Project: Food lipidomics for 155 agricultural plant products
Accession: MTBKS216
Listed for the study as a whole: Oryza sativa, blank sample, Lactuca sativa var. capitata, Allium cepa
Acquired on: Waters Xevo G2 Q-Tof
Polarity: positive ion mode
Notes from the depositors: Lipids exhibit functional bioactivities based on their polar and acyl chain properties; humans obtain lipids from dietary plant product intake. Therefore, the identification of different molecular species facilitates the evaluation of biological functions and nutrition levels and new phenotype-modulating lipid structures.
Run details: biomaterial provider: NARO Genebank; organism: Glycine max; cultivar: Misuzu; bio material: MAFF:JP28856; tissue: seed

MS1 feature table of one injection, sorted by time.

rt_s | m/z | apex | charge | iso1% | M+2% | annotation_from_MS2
399 | 940.791 | 4.2e3 | - | - | - |
399 | 852.711 | 3.8e3 | - | - | - |
399 | 1028.842 | 3.1e3 | 1 | 61 | - |
399 | 912.534 | 2.3e3 | - | - | - |
401 | 917.716 | 1.3e4 | 1 | 54 | - |
401 | 896.730 | 3.0e3 | - | - | - |
401 | 894.749 | 2.4e3 | - | - | - |
403 | 926.778 | 5.4e3 | - | - | - |
403 | 874.749 | 5.2e3 | 1 | 63 | - |
403 | 933.688 | 4.3e3 | 1 | 68 | - |
405 | 846.711 | 5.1e3 | - | - | - |
409 | 919.734 | 1.1e4 | 1 | 43 | - |
409 | 958.802 | 3.9e3 | 1 | 61 | - |
409 | 928.797 | 3.1e3 | - | - | - |
409 | 936.709 | 2.6e3 | - | - | - |
411 | 884.731 | 6.6e4 | 1 | 61 | - | C55H98NO7+
411 | 908.786 | 1.1e4 | 1 | 58 | - |
411 | 893.716 | 6.3e3 | - | - | - |
411 | 925.762 | 4.9e3 | 1 | 85 | - |
411 | 938.767 | 3.0e3 | - | - | - |
413 | 888.762 | 2.6e5 | 1 | 61 | - | C55H102NO7+
413 | 853.725 | 2.0e4 | 1 | 58 | - |
413 | 862.746 | 1.5e4 | 1 | 53 | - |
413 | 929.792 | 1.0e4 | - | - | - |
413 | 930.789 | 1.0e4 | - | - | - |
413 | 860.731 | 9.3e3 | 1 | 56 | - |
413 | 939.779 | 3.1e3 | - | - | - |
413 | 914.628 | 3.0e3 | - | - | - |
413 | 910.526 | 2.4e3 | - | - | - |
413 | 871.744 | 2.3e3 | 1 | 87 | - |
415 | 910.747 | 7.3e5 | 1 | 60 | - | TG 54:7;O, C57H96O7 [M+NH4]+
415 | 914.778 | 4.2e5 | 1 | 64 | - | C57H104NO7+
415 | 951.774 | 3.2e4 | 1 | 72 | - | C59H103N2O7+
415 | 936.815 | 8.9e3 | 1 | 54 | - |
415 | 935.807 | 8.0e3 | - | - | - |
415 | 931.678 | 4.1e3 | - | - | - |
415 | 924.759 | 2.5e3 | - | - | - |
415 | 1026.833 | 2.5e3 | 1 | 65 | - |
415 | 914.567 | 2.3e3 | - | - | - |
417 | 879.741 | 2.9e4 | 1 | 66 | - |
